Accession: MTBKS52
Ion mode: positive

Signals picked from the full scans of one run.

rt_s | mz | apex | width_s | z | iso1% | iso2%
1081 | 159.965 | 5.8e1 | 5 | - | - | -
1081 | 256.879 | 2.2e1 | 9 | - | - | -
1081 | 235.945 | 1.6e1 | 5 | - | - | -
1081 | 111.967 | 6.3e1 | 3 | - | - | -
1081 | 260.868 | 1.2e1 | 5 | - | - | -
1082 | 241.882 | 3.7e1 | 3 | - | - | -
1082 | 185.913 | 2.2e1 | 4 | - | - | -
1082 | 103.953 | 1.7e1 | 5 | - | - | -
1082 | 127.958 | 1.3e1 | 4 | - | - | -
1082 | 503.739 | 2.1e1 | 6 | - | - | -
1082 | 127.457 | 1.5e1 | 3 | - | - | -
1083 | 414.731 | 5.3e1 | 6 | - | - | -
1083 | 143.955 | 3.6e1 | 5 | - | - | -
1083 | 133.971 | 2.5e1 | 4 | - | - | -
1083 | 185.908 | 1.8e1 | 5 | - | - | -
1083 | 416.741 | 1.7e1 | 7 | - | - | -
1083 | 131.965 | 1.7e1 | 3 | - | - | -
1083 | 117.961 | 1.6e1 | 6 | - | - | -
1083 | 151.950 | 1.9e1 | 7 | - | - | -
1084 | 165.444 | 5.7e1 | 12 | - | - | -
1084 | 531.738 | 1.9e1 | 4 | - | - | -
1084 | 301.831 | 1.7e1 | 4 | - | - | -
1084 | 134.472 | 1.3e1 | 9 | - | - | -
1084 | 287.879 | 5.0e1 | 6 | - | - | -
1084 | 100.503 | 1.6e1 | 10 | - | - | -
1085 | 310.845 | 4.7e1 | 3 | - | - | -
1085 | 293.838 | 5.9e1 | 14 | - | - | -
1085 | 303.877 | 3.3e1 | 4 | - | - | -
1086 | 334.861 | 6.3e1 | 5 | - | - | -
1086 | 287.884 | 5.1e1 | 6 | - | - | -
1086 | 117.934 | 3.3e1 | 3 | - | - | -
1086 | 144.933 | 2.3e1 | 8 | - | - | -
1086 | 133.967 | 2.1e1 | 3 | - | - | -
1087 | 414.739 | 5.2e1 | 6 | - | - | -
1087 | 310.838 | 4.4e1 | 3 | - | - | -
1088 | 230.890 | 1.5e1 | 4 | - | - | -
1088 | 125.465 | 1.4e1 | 5 | - | - | -
1088 | 414.744 | 5.0e1 | 5 | - | - | -
1088 | 184.978 | 2.5e1 | 5 | - | - | -
1088 | 144.929 | 2.1e1 | 10 | - | - | -
1088 | 217.855 | 1.3e1 | 3 | - | - | -
1089 | 408.780 | 2.8e1 | 6 | - | - | -
1089 | 131.928 | 2.1e1 | 3 | - | - | -
1089 | 139.961 | 6.2e1 | 7 | - | - | -
1089 | 244.863 | 1.4e1 | 5 | - | - | -
1090 | 310.843 | 3.4e1 | 5 | - | - | -
1090 | 117.938 | 2.5e1 | 5 | - | - | -
1090 | 363.785 | 2.6e1 | 10 | - | - | -
1090 | 108.960 | 1.4e1 | 14 | - | - | -
1090 | 249.387 | 1.2e1 | 5 | - | - | -
1091 | 291.852 | 1.6e1 | 4 | - | - | -
1091 | 334.864 | 4.6e1 | 3 | - | - | -
1091 | 275.884 | 2.2e1 | 3 | - | - | -
1092 | 263.862 | 2.9e1 | 3 | - | - | -
1092 | 415.750 | 1.7e1 | 5 | - | - | -
1093 | 112.958 | 3.0e1 | 11 | - | - | -
1093 | 131.966 | 2.0e1 | 5 | - | - | -
1094 | 100.503 | 1.6e1 | 6 | - | - | -
1094 | 137.957 | 1.3e1 | 5 | - | - | -
1094 | 246.857 | 6.7e1 | 11 | - | - | -
1094 | 126.963 | 2.0e1 | 5 | - | - | -
1095 | 276.889 | 1.5e1 | 3 | - | - | -
1096 | 263.866 | 2.6e1 | 6 | - | - | -
1096 | 256.884 | 1.4e1 | 3 | - | - | -
1097 | 154.975 | 4.1e1 | 4 | - | - | -
1097 | 210.917 | 1.4e1 | 4 | - | - | -
1098 | 117.932 | 2.9e1 | 9 | - | - | -
1099 | 145.930 | 4.9e1 | 13 | - | - | -
1099 | 310.841 | 2.7e1 | 5 | - | - | -
1099 | 287.886 | 2.0e1 | 4 | - | - | -
1101 | 112.954 | 2.3e1 | 4 | - | - | -
1101 | 146.933 | 1.6e1 | 5 | - | - | -
1102 | 293.840 | 2.4e1 | 5 | - | - | -
1102 | 139.962 | 5.5e1 | 8 | - | - | -
1102 | 100.931 | 1.3e1 | 5 | - | - | -
1103 | 143.955 | 4.3e1 | 18 | - | - | -
1104 | 263.860 | 2.7e1 | 5 | - | - | -
1104 | 128.949 | 6.0e1 | 9 | - | - | -
1105 | 241.879 | 1.6e1 | 3 | - | - | -
1105 | 112.951 | 2.1e1 | 4 | - | - | -
1107 | 159.963 | 3.8e1 | 4 | - | - | -
1107 | 338.833 | 2.7e1 | 4 | - | - | -
1108 | 115.959 | 1.5e1 | 5 | - | - | -
1109 | 184.975 | 1.6e1 | 3 | - | - | -
1109 | 275.875 | 1.6e1 | 9 | - | - | -
1109 | 100.929 | 1.2e1 | 6 | - | - | -
1109 | 139.963 | 4.3e1 | 4 | - | - | -
1109 | 276.880 | 1.6e1 | 4 | - | - | -
1110 | 140.953 | 1.3e1 | 4 | - | - | -
1110 | 234.947 | 1.6e1 | 5 | - | - | -
1111 | 145.926 | 4.1e1 | 10 | - | - | -
1111 | 246.858 | 3.3e1 | 4 | - | - | -
1111 | 303.877 | 1.3e1 | 4 | - | - | -
1112 | 235.865 | 1.4e1 | 3 | - | - | -
1113 | 338.845 | 2.2e1 | 5 | - | - | -
1115 | 146.936 | 1.9e1 | 11 | - | - | -
1116 | 112.956 | 1.8e1 | 6 | - | - | -
1116 | 100.927 | 1.4e1 | 4 | - | - | -
1116 | 139.963 | 3.1e1 | 5 | - | - | -
1117 | 145.924 | 3.0e1 | 5 | - | - | -
